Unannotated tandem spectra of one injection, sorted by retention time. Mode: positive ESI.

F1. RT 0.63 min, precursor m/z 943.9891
943.9846 100
395.4877 19
441.4866 15
249.0276 14
593.4360 14
519.7109 13
754.0090 12
661.7031 12
867.8484 11
696.3764 8
939.8533 4

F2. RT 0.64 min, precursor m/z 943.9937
943.9811 100
498.4838 30
168.0018 29
511.0172 27
250.1719 26
564.7578 26
792.9681 24
552.8173 20
615.7205 20
511.1747 20
800.6087 19
901.9894 19
520.9043 16
480.8763 16
589.1280 15
709.6686 15
462.8572 13
545.9411 12
679.0009 12
806.2614 11
900.6875 11
698.8515 11

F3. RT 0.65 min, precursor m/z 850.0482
807.9987 100
809.0100 38
319.9373 24
655.9581 17
388.9873 16
297.1242 14
155.9790 14
543.9761 14
137.0392 14
292.9194 13
321.9422 13
258.9518 13
359.9396 13
563.9803 13
270.9213 12
368.9653 12
409.9975 12
431.9525 12
521.9542 12
599.3846 12
695.9869 12
315.8327 12

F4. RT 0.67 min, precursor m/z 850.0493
808.0013 100
809.0172 30
675.9880 25
563.9618 12
675.9581 12
503.9332 11
332.9843 11
656.9800 11
253.9891 10
256.9667 10
366.9800 10
370.9828 10
247.9324 10
276.9659 10
299.9363 10
359.9452 10
696.0167 10
394.8739 9
677.8188 9
236.9533 9
451.9657 9
329.9008 9

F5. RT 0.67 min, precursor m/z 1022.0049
943.9840 100
944.9928 67
102.9994 62
530.4597 58
519.5151 56
100.1152 55
664.6391 48
465.4385 47
943.8406 46
398.7950 45
445.7535 40
421.2284 39
834.8348 39
101.0013 38
884.8748 37
928.9315 37
413.2521 35
638.0643 35
545.8992 34
651.4414 33
945.0945 31
366.9495 30

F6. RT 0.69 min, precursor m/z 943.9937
943.9965 100
874.4623 24
739.5410 19
133.9879 18
306.8393 17
493.1482 17
194.1123 15
281.0018 14
648.8636 14
774.9522 14
542.9506 14
691.3062 14
424.4618 13
603.4702 13
737.2803 13
856.0793 12
245.9808 12
541.8057 11
568.7998 11
799.6293 11
303.8414 10
404.7834 10

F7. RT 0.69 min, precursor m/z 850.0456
807.9964 100
808.9965 25
675.9792 13
810.0308 11
563.9710 10
141.0760 10
319.9385 10
441.9924 9
810.0174 9
297.9311 9
317.9373 9
564.9756 9
165.0892 8
262.0647 8
355.9690 8
445.7495 8
623.1310 8
564.1292 8
171.9956 7
233.1606 7
377.9849 7
545.0813 7

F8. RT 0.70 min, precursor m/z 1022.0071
943.9863 100
425.8530 32
290.8589 30
397.1752 30
103.0277 29
151.9659 29
471.9407 25
854.3215 25
704.9473 23
944.1464 23
651.6246 19
697.6579 19
967.9066 18
592.4709 17
944.9743 17
594.8812 16
631.7358 16
756.6722 16
938.2240 14
1001.9789 14
869.3200 13
1005.9645 13

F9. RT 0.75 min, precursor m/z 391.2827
149.0226 100
150.0264 29
226.0493 27
169.0006 23
164.9204 22
127.0420 20
250.1467 20
307.1498 19
329.1782 19
166.9972 18
257.1071 18
151.0129 18
225.0450 18
324.0311 18
281.0450 17
325.1139 17
175.0367 17
333.0133 16
257.0847 15
106.9948 13
389.2385 11
151.9634 10

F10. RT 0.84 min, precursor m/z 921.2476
789.9855 100
677.9783 79
565.9617 33
678.9770 22
321.9292 19
453.9492 18
545.9559 17
790.9859 15
454.9248 12
657.9656 10
566.9520 10
433.9435 10
319.9294 9
250.9119 9
675.9728 9
807.9920 8
791.9937 8
655.9794 8
246.9194 7
454.9518 7
339.9355 7
229.9231 7

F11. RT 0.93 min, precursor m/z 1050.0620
129.0543 100
196.9426 39
223.0936 30
676.3585 28
550.4800 28
107.9787 27
130.1476 27
507.9130 23
575.8274 23
1010.9321 22
293.2090 21
601.9211 21
922.0171 20
1048.0394 20
936.7307 19
944.0125 19
1006.9753 18
927.2823 17
1037.8582 17
600.8326 16
130.0523 16
692.4996 16

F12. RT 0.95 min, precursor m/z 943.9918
943.9947 100
325.0244 15
901.9924 15
442.5072 15
532.5753 15
451.5080 14
608.8162 14
753.4565 13
460.8856 13
426.2186 12
677.0111 12
816.7507 12
826.6779 12
848.7634 12
899.9056 12
487.1248 11
656.6846 11
425.1674 11
545.6856 11
810.3406 11
431.7176 11
509.8888 11

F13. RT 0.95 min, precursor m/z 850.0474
808.0038 100
808.9990 38
451.9513 18
299.9210 17
655.9503 17
655.9844 17
675.9805 16
308.9732 15
695.9925 14
180.8991 13
698.7150 11
95.0102 10
431.9341 10
326.9182 10
458.8540 10
810.0347 10
149.9632 10
430.7629 10
501.0157 10
808.1494 10
236.9660 10
620.8428 10

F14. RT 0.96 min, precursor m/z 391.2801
149.0247 100
155.0013 36
121.0288 35
345.2401 34
137.1371 32
140.9838 31
150.0310 29
206.1420 29
177.9851 26
107.0830 26
191.0108 24
164.1674 23
257.1455 21
329.1928 21
375.2234 21
347.1844 20
148.0826 20
327.1557 20
271.0459 19
311.1531 18
281.8265 17
225.0422 15

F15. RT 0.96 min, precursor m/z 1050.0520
129.0532 100
130.0500 31
321.0609 29
687.5854 28
193.0794 28
755.3752 28
545.5275 26
343.1281 25
685.4316 25
663.7008 24
552.5040 23
850.6490 23
1006.0177 23
846.9147 22
987.5912 22
114.0959 21
707.8514 20
745.2677 20
1005.9692 20
922.0295 20
807.7770 19
505.8833 19

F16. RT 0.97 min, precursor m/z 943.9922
943.9877 100
442.9804 19
217.0822 15
403.8429 15
451.4995 15
479.0974 14
510.0056 13
389.7454 12
409.0471 12
480.9812 12
649.1215 12
714.7732 12
475.9486 12
414.2522 11
720.0081 11
819.2666 11
498.5017 11
931.2263 11
941.0242 11
773.9718 10
501.7643 10
605.4470 10

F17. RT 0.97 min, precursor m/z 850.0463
807.9965 100
675.9810 41
810.0024 21
809.0037 18
655.9734 16
329.9804 15
592.2530 15
280.3316 15
328.9653 15
460.9881 15
175.9942 14
149.9436 14
234.9693 14
247.9293 14
297.1826 14
248.0171 13
272.9628 13
388.9858 13
460.4541 13
588.6451 13
359.9470 13
584.0715 12

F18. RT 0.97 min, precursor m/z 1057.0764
943.9886 100
136.0737 93
945.0236 34
944.9825 32
945.0071 28
680.3657 23
353.8654 22
922.0052 20
205.9620 18
944.3302 18
655.9553 17
998.9822 17
698.9833 16
703.7640 16
400.9643 14
552.9204 14
788.7369 13
1023.2844 13
649.1678 12
898.0555 12
569.5073 12
1039.9434 11

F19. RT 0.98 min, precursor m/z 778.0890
693.9921 100
349.1712 56
274.9822 54
694.9899 49
561.9897 45
584.7788 44
317.9515 41
384.2522 39
360.9278 37
162.9638 36
386.2288 36
413.2584 35
243.9435 34
521.9488 33
214.9527 28
562.9715 27
628.7478 26
695.9714 24
629.7663 23
542.9459 20
358.3122 15
310.8863 14

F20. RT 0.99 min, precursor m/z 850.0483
807.9984 100
809.0021 29
451.9481 16
675.9673 14
563.9573 13
810.0144 12
471.9681 12
543.9590 12
523.9595 11
584.9711 11
296.9667 11
276.9792 10
245.9495 10
461.8686 10
248.0107 9
428.9305 9
562.8674 9
791.0188 9
227.9234 9
592.7469 9
193.9958 8
358.9302 8

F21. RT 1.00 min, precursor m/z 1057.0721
943.9849 100
944.9637 44
945.0278 40
136.0754 31
140.0659 27
775.1790 25
946.0258 23
253.9954 23
567.8411 22
725.7013 22
945.9683 21
727.0155 20
901.9841 20
164.9153 19
923.0023 19
1006.9617 19
369.9102 19
609.9410 19
367.9605 18
740.5640 18
749.3479 18
1021.8965 17

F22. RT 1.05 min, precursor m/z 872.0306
829.9783 100
375.0071 54
327.2202 47
447.0316 40
428.9716 39
848.0032 34
631.0351 33
831.7550 32
587.0522 28
608.7518 25
808.0648 24
829.9352 24
530.9271 23
544.6953 23
369.1908 21
745.0280 18
670.6970 17
542.7554 16
830.9745 11
406.1176 9

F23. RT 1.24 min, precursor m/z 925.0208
922.0088 100
923.0109 36
789.9881 12
677.9740 9
565.9653 6
678.9739 4
321.9280 4
790.9986 3
566.9543 3
247.9310 3
433.9438 2
453.9452 2

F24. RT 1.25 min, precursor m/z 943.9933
943.9957 100
507.4911 15
458.0991 14
564.9892 13
322.1241 13
442.4848 13
594.8563 12
804.8091 12
656.9847 11
268.2480 10
829.9419 10
772.6870 9
473.8532 9
934.0820 9
525.8031 8
576.3477 8
730.8464 8
939.5891 8
509.9960 7
781.0135 6
608.3638 5
918.9730 4

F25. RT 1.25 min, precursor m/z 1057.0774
943.9835 100
136.0759 94
944.9869 43
139.0079 26
137.0799 24
587.8577 24
416.9012 22
552.5502 21
314.0206 21
854.1228 20
975.9285 20
700.7780 19
884.0042 18
948.7748 17
1039.9294 17
133.9831 17
601.1298 17
945.9017 17
666.8726 16
729.7653 16
943.7972 16
1041.9265 16

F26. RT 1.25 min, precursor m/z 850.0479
807.9998 100
809.0139 18
675.9819 17
319.9298 10
563.9658 10
543.9529 10
694.0054 9
583.9554 8
431.9540 7
477.2386 7
442.0212 7
523.9427 7
789.3120 7
809.9698 7
281.8529 7
448.2232 6
572.1696 6
809.9852 6
237.9776 6
248.9204 6
527.9457 6
807.2557 6

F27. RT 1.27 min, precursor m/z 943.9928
943.9977 100
871.9798 19
132.9898 16
705.6498 16
592.3785 14
362.9951 13
507.5092 13
580.7330 13
922.0167 13
738.7613 12
248.0734 12
861.6899 11
654.0295 9
650.6694 9
902.3964 9
512.9490 9
864.0051 9
921.9684 8
918.4063 8
901.9659 7
754.8278 4
501.0866 3

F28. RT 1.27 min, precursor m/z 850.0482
807.9979 100
675.9871 46
809.0074 36
583.9671 28
471.9611 26
519.5876 26
227.9354 21
562.4377 19
153.0104 18
635.9525 18
723.6920 18
431.9542 17
183.9527 16
320.9109 16
397.2424 16
768.0194 15
175.9882 15
543.9717 15
299.9237 14
563.9609 13
136.0069 13
344.9441 13

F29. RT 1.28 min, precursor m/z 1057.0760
943.9858 100
136.0717 75
944.9875 32
921.1648 30
217.0762 26
895.8495 23
1039.9491 22
647.5914 21
137.0834 21
139.0126 21
114.0363 20
293.8534 20
946.0195 20
134.9988 18
694.5068 18
942.5140 18
485.0665 17
802.0902 17
849.1108 17
945.5900 17
718.9933 16
790.9907 16

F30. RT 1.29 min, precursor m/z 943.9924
943.9973 100
430.7750 19
800.7887 18
677.9587 16
642.7635 15
586.7920 14
640.6661 14
325.3867 14
829.9882 14
311.1985 13
176.9880 12
370.9789 12
854.9028 12
279.8784 11
789.9611 11
849.8823 11
876.7999 11
493.9526 9
634.0837 9
101.0013 8
921.9987 8
588.9056 5

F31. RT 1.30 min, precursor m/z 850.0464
807.9922 100
808.9929 25
675.9720 25
563.9659 13
297.9309 13
331.1672 13
523.9494 12
451.9418 11
412.9284 10
460.8468 10
655.9537 10
810.0145 9
411.9583 9
153.0030 9
808.0708 9
266.9263 8
348.9516 8
563.9537 8
803.6467 8
449.9443 8
471.9750 8
115.0481 8

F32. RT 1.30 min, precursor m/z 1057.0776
136.0740 100
943.9888 73
944.9985 27
395.9780 20
160.0318 19
989.6557 18
108.1049 18
944.9457 18
977.0733 16
922.0289 16
1007.9786 16
945.9695 15
328.9218 15
771.6973 15
779.8129 14
137.0765 14
140.9719 14
651.5734 14
960.2123 13
543.9478 13
581.6782 13
637.8582 13

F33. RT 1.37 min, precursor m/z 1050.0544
129.0525 100
315.8326 31
922.0347 27
763.2941 22
114.1022 21
781.9484 21
881.8517 21
237.8334 20
128.9695 20
131.1189 20
1005.9680 20
492.9047 19
553.8095 18
842.4542 18
1010.9885 18
845.9644 17
944.0237 16
808.0252 16
692.1274 14
713.9268 14
852.8671 13
388.8615 13

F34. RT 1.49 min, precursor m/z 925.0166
922.0104 100
923.0134 29
677.9762 10
789.9890 10
565.9627 6
790.9928 3
341.9371 3
247.9345 2
229.9212 2
453.9485 2
433.9455 2
342.9146 2
321.9306 2
678.9811 2

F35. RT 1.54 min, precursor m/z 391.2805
149.0247 100
101.9698 67
164.9997 44
121.0332 39
307.1356 39
167.0358 38
183.9096 38
212.0792 36
192.9880 36
204.1009 34
317.1640 34
150.0289 29
281.8464 25
151.0374 20
300.0543 20
243.2181 5
348.3905 5

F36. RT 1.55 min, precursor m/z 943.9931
944.0005 100
700.2941 16
433.0502 16
498.5017 15
610.7722 11
532.9151 11
771.9078 10
391.1966 10
699.0095 10
358.7984 9
436.4323 9
543.9388 9
596.7369 9
798.3297 9
896.6723 9
498.9862 9
686.0934 8
902.0203 8
918.0329 7
928.3253 7
433.9494 6
442.4779 5

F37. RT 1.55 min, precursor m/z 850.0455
807.9993 100
809.0063 38
675.9849 20
391.9355 16
451.9619 16
677.1249 14
563.9698 13
411.9371 13
564.9803 13
693.9847 12
799.7362 12
348.9704 11
482.9868 11
452.9512 11
444.5149 11
515.7570 11
635.9448 10
432.9549 10
517.7839 10
742.0761 10
320.9253 10
299.9614 10

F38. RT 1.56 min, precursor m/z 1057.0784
136.0722 100
943.9958 62
944.9856 30
817.2057 24
870.6642 23
136.0914 22
933.0917 21
613.8354 19
342.8700 18
583.1483 18
139.0479 18
518.7762 16
789.9987 16
257.1104 16
626.8378 15
885.7161 15
677.9694 15
945.9943 15
130.0841 14
548.0219 14
605.4568 14
844.9464 14

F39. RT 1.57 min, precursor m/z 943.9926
943.9935 100
507.9983 19
507.4926 16
569.1224 15
393.9332 15
696.4859 15
772.0736 15
940.1390 15
225.9536 14
470.4716 14
545.9969 13
735.9782 13
546.9973 13
938.9006 12
868.6978 12
425.4792 11
901.9828 11
705.6395 11
905.5263 11
545.9365 10
591.8606 10
546.3411 10

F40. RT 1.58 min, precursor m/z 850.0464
807.9985 100
809.0169 14
563.9700 14
543.9671 10
484.2560 8
676.0045 8
319.9344 8
468.8326 8
808.1506 7
144.9843 7
236.9626 7
299.9303 7
359.9514 7
431.8208 7
519.7194 7
564.9802 7
645.7341 7
655.9827 7
524.1983 7
245.9326 7
330.9536 7
98.9001 7

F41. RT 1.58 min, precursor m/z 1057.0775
943.9951 100
136.0712 38
944.9993 20
599.1995 18
545.8109 18
724.8492 18
905.3107 17
921.9990 17
864.6901 17
815.0278 16
124.8598 14
339.9500 14
501.9782 14
736.8694 14
412.8800 13
723.6387 13
188.0297 12
990.6518 12
682.7609 12
708.0312 12
412.9690 11
565.9457 11

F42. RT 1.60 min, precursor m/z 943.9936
943.9850 100
297.3301 24
528.8428 19
607.8342 19
480.9724 19
326.9756 18
594.9198 18
446.9267 17
507.4870 17
792.4526 17
498.9861 15
378.9257 15
590.7668 15
901.9894 15
895.4686 14
659.2267 14
565.9409 13
922.9722 13
545.9551 12
341.2061 12
903.0186 12
647.1409 12

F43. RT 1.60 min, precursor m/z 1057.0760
943.9922 100
136.0723 68
771.7805 46
945.0135 44
635.9196 40
140.0730 37
557.4833 37
217.0763 31
547.5513 31
994.0374 31
133.8519 30
135.0058 30
897.9479 29
680.6511 28
945.9821 28
707.1682 28
223.0936 27
1018.1019 27
798.6895 25
730.9115 24
748.0084 24
943.5350 23

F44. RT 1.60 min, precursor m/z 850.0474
807.9946 100
809.0052 24
471.9725 15
563.9647 13
472.9528 12
245.9346 11
588.6788 11
230.9987 11
460.9922 11
636.9689 11
695.9913 11
230.9191 10
543.9990 10
290.9199 10
543.9584 10
655.9910 10
811.0326 10
807.4468 9
357.9581 9
555.8632 9
696.9902 9
132.9944 9

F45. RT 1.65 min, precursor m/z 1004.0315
943.9944 100
921.9924 43
135.0034 42
154.0906 41
329.2430 39
397.4685 39
924.2963 34
158.9786 33
830.9401 33
917.6041 32
755.6215 30
934.4169 30
923.4010 28
945.0046 28
532.7677 27
862.9639 25
410.1907 23
614.9006 22
882.9573 20
594.6768 19
748.9608 18
1001.2096 17

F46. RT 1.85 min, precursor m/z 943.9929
943.9918 100
426.0209 23
177.0514 22
690.9654 18
649.6440 18
177.8362 16
658.9835 16
107.9683 15
583.8304 14
941.2798 13
424.5059 13
532.7400 13
789.9663 13
640.6558 12
523.7423 12
486.6851 12
748.9008 11
587.8915 9
657.9595 9
887.9319 8
932.5073 8
902.0074 7

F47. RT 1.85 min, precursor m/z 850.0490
808.0007 100
809.0055 23
675.9819 16
655.9749 13
676.9672 12
298.0063 12
209.7638 10
783.6355 10
563.9467 10
809.9754 10
523.9245 9
776.6255 9
320.9214 9
370.9634 9
440.0066 9
236.9532 8
349.9932 8
411.9467 8
321.9384 8
432.9379 8
547.8723 8
107.9662 8

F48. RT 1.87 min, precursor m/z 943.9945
943.9901 100
498.4911 29
902.0110 28
397.4805 21
678.9540 15
217.0792 15
450.8651 14
508.0071 14
808.9705 13
818.3151 13
330.9535 12
442.8712 12
667.6646 12
565.9502 12
937.6748 12
592.7613 11
900.7947 11
902.0795 11
437.8344 11
586.9318 10
647.8751 10
920.6937 10

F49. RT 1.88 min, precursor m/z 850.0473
808.0002 100
675.9816 37
809.0116 29
808.9799 26
319.9418 20
245.9379 18
543.9835 16
254.9661 14
257.9375 13
411.9391 12
563.9539 12
271.9377 10
655.6492 10
808.1555 10
242.2708 10
431.9406 10
469.9751 10
236.9619 9
391.9486 9
221.9505 9
583.9347 9
668.2356 9

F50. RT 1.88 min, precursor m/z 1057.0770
943.9927 100
945.0225 43
946.0765 27
136.0739 22
958.8066 21
946.2327 21
645.7390 20
944.0667 20
946.9773 20
191.0547 20
683.3381 18
99.8942 17
447.8948 17
655.9193 16
484.9481 15
135.0057 14
449.9485 14
586.8499 14
946.0124 14
1021.9345 14
137.0811 13
548.9819 13

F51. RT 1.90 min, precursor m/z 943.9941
943.9874 100
395.4791 23
157.9564 22
599.0920 21
348.8363 20
713.4058 17
158.9610 17
467.8546 17
891.7141 16
380.0809 15
395.9859 15
470.7650 15
502.9193 15
532.8918 15
679.9033 15
907.5873 15
545.9362 13
940.5196 13
571.8604 12
718.2943 12
620.0986 12
645.7794 12

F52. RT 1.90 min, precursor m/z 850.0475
808.0038 100
808.9990 33
675.9658 17
543.9551 11
530.2166 11
695.9799 10
183.9527 10
586.7678 9
451.9634 9
850.0367 9
338.9341 9
676.4669 9
545.9967 9
655.9549 9
478.9882 8
566.9686 8
751.9924 8
515.9691 8
319.9369 8
340.9287 8
423.2322 8
810.0427 8

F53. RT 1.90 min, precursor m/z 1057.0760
943.9836 100
136.0733 43
944.9808 22
575.4881 22
455.3260 19
263.8396 19
114.1107 18
115.1057 18
627.1265 18
181.7780 17
485.8952 17
606.7646 17
1015.9624 17
945.9694 16
565.9501 14
879.4184 14
962.6683 14
604.8982 13
737.7175 13
140.0612 13
686.8700 12
734.7042 12

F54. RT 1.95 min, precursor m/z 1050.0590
129.0525 100
506.7155 36
1007.9841 24
1005.9539 23
922.0187 23
576.8110 22
944.0048 22
650.7095 20
489.9263 19
747.9041 19
751.9264 18
130.0567 17
320.9142 17
874.7258 17
922.9711 16
675.7315 15
752.7725 14
632.8759 12
845.9637 12
981.9810 12
1006.3544 11
714.1497 9

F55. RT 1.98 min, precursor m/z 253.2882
234.9489 100
181.1051 33
134.8692 29
186.0262 29
180.9203 28
178.9101 27
97.9503 24
188.8683 24
197.8008 22
208.9286 20
236.9440 20
200.9229 11

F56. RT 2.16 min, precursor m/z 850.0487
808.0040 100
809.0013 23
563.9711 17
337.9565 16
543.9694 14
359.9391 14
273.7754 13
280.8848 10
656.0037 10
164.9643 9
371.9301 9
320.9358 9
493.4086 9
246.9993 8
299.9324 8
135.0080 8
169.8591 8
675.9628 8
319.9372 8
429.9243 8
544.9554 8
808.1441 8

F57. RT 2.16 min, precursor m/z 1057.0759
136.0729 100
943.9896 47
945.0064 28
684.6810 16
136.0043 15
947.0244 14
589.0552 13
943.8953 13
593.9733 12
442.0004 12
549.1497 11
733.2321 11
940.7977 11
850.1839 11
809.0326 10
829.8963 10
836.8542 10
931.5232 9
909.5251 9
944.1033 9
944.9323 9
623.9456 8

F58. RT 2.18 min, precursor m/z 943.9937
943.9835 100
395.4711 33
442.5067 28
901.9895 26
444.9132 25
485.1277 25
523.9610 24
545.9128 24
508.5274 23
590.9067 23
631.3050 22
677.9636 22
928.7490 22
544.8113 22
769.2496 21
528.1058 20
670.7278 19
498.4835 19
704.3812 18
790.9512 17
413.9278 16
434.9861 16

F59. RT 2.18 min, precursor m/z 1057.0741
943.9913 100
136.0732 53
944.9996 28
160.0846 19
235.0026 19
565.9689 19
158.9710 18
547.5323 17
132.9920 17
114.0979 14
1039.9359 14
944.2070 14
654.2940 13
600.4518 13
922.0466 13
995.9641 12
940.4312 12
261.1406 12
563.8402 12
698.9510 12
486.9486 11
1038.9093 11

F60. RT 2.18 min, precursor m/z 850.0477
807.9993 100
808.9971 15
675.9833 11
320.9286 9
234.9721 8
561.4137 8
808.1269 7
319.9331 7
317.9264 7
471.9618 7
787.0211 7
246.9085 6
561.7438 6
672.5795 6
256.9634 6
677.9816 6
323.6906 6
339.9387 6
421.2363 6
523.9245 6
809.9894 6
175.9835 6

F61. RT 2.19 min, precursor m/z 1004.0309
944.0036 100
922.0688 46
392.6935 41
411.7158 40
945.0121 40
455.8442 39
945.9630 39
625.6419 38
833.4892 38
135.0033 37
688.9683 35
605.9069 34
440.0776 33
812.7900 33
537.4083 32
863.9404 32
598.6827 29
941.3775 29
1001.2409 29
648.7261 27
733.3074 27
647.7228 26

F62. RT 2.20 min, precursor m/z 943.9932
943.9900 100
507.9802 25
424.4738 24
423.4739 23
748.1606 23
482.8379 20
750.3670 20
902.0463 20
240.9220 19
507.8053 18
461.2657 17
720.8036 17
347.9930 17
591.8023 16
494.8289 16
563.3680 16
786.9489 15
792.1555 15
868.5334 15
532.1387 15
766.0406 14
632.6863 13

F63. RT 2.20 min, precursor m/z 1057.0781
943.9960 100
136.0728 62
944.9802 37
134.9710 24
135.0070 24
429.8914 23
945.9962 22
921.9987 22
133.1161 21
211.1122 20
172.9836 19
944.1707 18
111.9735 17
358.3686 17
482.7635 17
944.0883 17
610.0736 17
645.8553 16
114.1065 16
694.6537 16
861.8887 16
926.3066 16

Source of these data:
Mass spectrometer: maXis
Study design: A library of known pharmacologically active compounds was pooled by plate row and analysed by LC-MS/MS to build reference spectra for a spectral library. Each run holds a pool of compounds from one library stock plate, with no biological comparison.
Preparation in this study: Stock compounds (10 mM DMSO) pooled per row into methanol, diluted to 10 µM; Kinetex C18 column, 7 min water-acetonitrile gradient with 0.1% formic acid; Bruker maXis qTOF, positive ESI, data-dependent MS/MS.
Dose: 10 µM
Run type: standard
Extract: methanol
Dataset: NIH Pharmacologically Active Library
Repository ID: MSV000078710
